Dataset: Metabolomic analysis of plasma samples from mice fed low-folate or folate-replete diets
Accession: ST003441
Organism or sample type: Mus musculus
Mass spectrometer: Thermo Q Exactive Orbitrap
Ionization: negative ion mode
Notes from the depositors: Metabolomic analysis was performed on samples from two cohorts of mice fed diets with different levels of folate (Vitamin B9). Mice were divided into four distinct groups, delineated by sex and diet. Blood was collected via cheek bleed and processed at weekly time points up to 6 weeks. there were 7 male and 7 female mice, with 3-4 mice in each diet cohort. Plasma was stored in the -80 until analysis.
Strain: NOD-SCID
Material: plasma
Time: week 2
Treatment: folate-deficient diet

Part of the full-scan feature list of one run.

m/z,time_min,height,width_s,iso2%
186.114,3.26,3.5e5,26,-
125.900,3.26,1.3e5,86,-
259.046,3.26,9.8e4,14,-
99.045,3.26,4.5e4,75,-
99.009,3.28,1.4e5,19,-
188.072,3.28,8.7e4,16,-
186.078,3.28,5.4e4,29,-
144.067,3.32,1.4e5,24,-
229.039,3.32,4.3e4,14,-
176.039,3.34,3.1e5,22,-
204.982,3.34,1.2e5,11,-
113.036,3.34,6.2e4,22,-
367.162,3.34,3.9e4,37,-
188.057,3.36,6.4e4,25,-
131.035,3.36,5.5e4,26,-
152.987,3.36,4.0e4,13,-
139.007,3.38,3.7e5,84,-
227.998,3.38,2.3e5,14,-
188.003,3.38,7.2e4,10,-
291.091,3.38,5.9e4,61,-
126.056,3.40,5.8e4,59,-
376.017,3.42,3.8e5,17,-
174.056,3.44,1.2e5,14,-
224.033,3.44,7.3e4,12,-
130.066,3.44,5.6e4,12,-
453.995,3.46,5.0e4,16,-
96.960,3.46,4.3e4,13,-
158.062,3.46,4.2e4,16,-
413.140,3.48,5.8e4,12,-
227.104,3.50,5.2e4,43,-
218.997,3.50,4.1e4,12,-
210.089,3.50,3.9e4,22,-
125.025,3.52,6.6e4,20,-
104.072,3.52,4.5e4,13,-
158.119,3.54,6.8e4,18,-
277.120,3.54,4.7e4,38,-
139.077,3.56,2.4e5,13,-
401.158,3.56,1.8e5,40,-
231.078,3.56,1.2e5,19,-
430.127,3.56,6.2e4,13,-
145.051,3.56,5.8e4,41,-
343.163,3.58,1.1e5,36,-
261.088,3.58,9.9e4,26,-
152.047,3.58,6.0e4,19,-
387.070,3.58,5.7e4,24,-
282.984,3.58,3.8e4,16,-
284.089,3.60,1.2e5,18,-
186.057,3.60,3.8e4,17,-
180.034,3.62,2.5e5,18,-
319.132,3.62,7.0e4,58,-
220.977,3.62,4.2e4,8,-
111.020,3.64,4.7e5,14,-
255.089,3.64,8.8e4,24,-
237.092,3.64,7.8e4,38,-
227.068,3.66,6.5e4,14,-
193.062,3.66,5.1e4,18,-
137.036,3.68,1.6e5,18,-
174.955,3.68,4.4e4,66,-
264.001,3.70,1.3e5,12,-
169.018,3.72,3.9e5,17,5
203.998,3.76,1.6e5,13,-
232.925,3.76,1.0e5,64,-
173.046,3.76,8.8e4,55,-
429.081,3.76,6.6e4,32,-
243.135,3.76,6.1e4,40,-
202.109,3.78,1.7e5,31,-
203.002,3.78,1.7e5,12,-
147.067,3.78,1.4e5,26,-
177.023,3.78,1.3e5,17,-
276.932,3.78,1.1e5,75,-
233.013,3.78,4.5e4,12,-
148.041,3.78,3.6e4,16,-
283.083,3.80,8.5e4,20,-
320.896,3.80,5.9e4,64,-
400.210,3.82,4.9e4,43,-
229.120,3.84,1.2e5,29,-
138.056,3.86,5.1e4,20,-
173.958,3.88,6.5e4,69,-
263.040,3.88,4.3e4,23,-
202.019,3.90,1.0e5,11,-
241.977,3.92,4.1e4,12,-
220.937,3.94,7.2e4,171,-
158.061,3.98,5.6e4,19,-
252.088,4.00,6.8e4,26,-
125.900,4.02,1.1e5,7,-
225.008,4.02,5.4e4,15,-
251.079,4.04,1.4e5,18,-
212.023,4.04,6.6e4,13,-
309.901,4.04,5.8e4,14,-
212.038,4.04,5.5e4,14,-
211.970,4.04,4.8e4,14,-
226.049,4.04,4.3e4,13,-
442.130,4.04,4.1e4,11,-
233.985,4.06,3.6e5,15,-
132.045,4.06,2.7e5,14,-
463.946,4.06,1.8e5,20,-
462.969,4.06,1.2e5,12,-
291.960,4.06,9.1e4,8,-
489.942,4.06,8.9e4,11,-
613.222,4.06,8.4e4,14,-
131.038,4.06,6.2e4,11,-
470.071,4.06,6.1e4,9,-
136.041,4.06,4.2e4,69,-
536.092,4.06,4.0e4,12,-
311.899,4.06,3.8e4,15,-
200.174,4.06,3.8e4,24,-
81.953,4.06,3.7e4,15,-
425.013,4.08,1.5e5,8,-
385.968,4.08,1.1e5,19,-
483.066,4.08,1.0e5,12,-
486.934,4.08,6.7e4,8,-
559.120,4.08,6.4e4,18,-
681.990,4.08,4.0e4,11,-
423.091,4.10,2.2e5,15,12
507.952,4.10,1.1e5,12,-
273.977,4.10,8.5e4,18,-
249.959,4.10,7.0e4,15,-
401.047,4.10,5.3e4,15,-
493.914,4.10,4.6e4,15,-
213.994,4.10,4.2e4,11,-
219.172,4.10,4.0e4,20,-
125.900,4.12,1.1e5,11,-
223.081,4.12,1.0e5,22,-
414.027,4.12,8.0e4,11,-
195.114,4.12,6.8e4,30,-
135.971,4.12,4.8e4,90,-
497.082,4.12,4.3e4,9,-
107.050,4.13,3.8e5,17,-
109.041,4.13,1.6e5,136,-
658.084,4.13,3.7e4,11,-
472.140,4.15,4.5e4,21,-
205.868,4.15,4.3e4,68,-
116.051,4.15,3.7e4,15,-
115.040,4.17,4.4e5,24,-
165.056,4.17,1.1e5,20,-
201.018,4.17,6.3e4,17,-
106.043,4.17,5.5e4,12,-
148.906,4.19,7.8e4,4,-
179.032,4.19,4.3e4,15,-
146.909,4.21,3.8e5,4,-
130.041,4.21,4.7e4,64,-
180.067,4.21,4.2e4,27,-
188.093,4.23,1.0e5,31,-
390.124,4.23,5.3e4,15,-
353.001,4.25,1.7e5,17,-
164.987,4.25,7.5e4,12,-
82.041,4.25,4.4e4,192,-
148.907,4.27,3.0e5,12,-
259.130,4.27,4.8e4,23,-
440.873,4.27,4.1e4,122,-
131.072,4.29,1.2e5,36,-
178.881,4.31,1.1e5,8,-
111.009,4.31,9.5e4,15,-
225.089,4.31,4.7e4,21,-
180.879,4.31,4.5e4,7,-
222.992,4.31,3.9e4,13,-
112.041,4.33,3.2e5,23,-
158.083,4.33,8.4e4,26,-
396.043,4.33,5.2e4,11,-
148.052,4.33,4.9e4,156,-
136.052,4.33,4.8e4,63,-
134.036,4.33,3.7e4,141,-
118.041,4.35,4.8e4,199,-
200.003,4.37,1.4e5,13,-
280.903,4.39,7.2e4,52,-
198.955,4.43,2.1e5,167,-
86.025,4.45,4.5e4,39,-
225.008,4.45,3.8e4,46,-
387.142,4.47,1.4e5,31,-
223.076,4.47,8.3e4,44,-
197.958,4.47,6.0e4,56,-
215.104,4.49,2.3e5,29,-
298.914,4.49,1.0e5,176,-
338.137,4.49,6.1e4,38,-
207.088,4.51,4.1e4,48,-
337.899,4.51,4.1e4,39,-
167.047,4.51,3.8e4,36,-
399.059,4.55,5.3e4,30,-
185.013,4.57,7.0e4,14,-
401.057,4.57,4.0e4,27,-
195.034,4.59,6.4e4,18,-
256.156,4.61,9.4e4,14,-
218.099,4.61,4.5e4,12,-
348.043,4.63,4.3e5,25,7
400.055,4.63,2.1e5,30,-
385.166,4.63,5.6e4,27,-
380.906,4.63,4.2e4,65,-
168.028,4.63,4.0e4,24,-
371.144,4.65,1.4e5,14,-
293.116,4.65,8.5e4,33,-
150.018,4.65,6.0e4,23,-
240.086,4.65,5.5e4,29,-
164.058,4.65,5.0e4,19,-
112.972,4.65,4.6e4,13,-
155.002,4.69,1.5e5,17,-
202.073,4.69,9.6e4,19,-
99.009,4.71,5.1e4,24,-
115.071,4.73,4.1e5,16,-
392.069,4.75,1.1e5,30,-
322.078,4.75,9.7e4,29,-
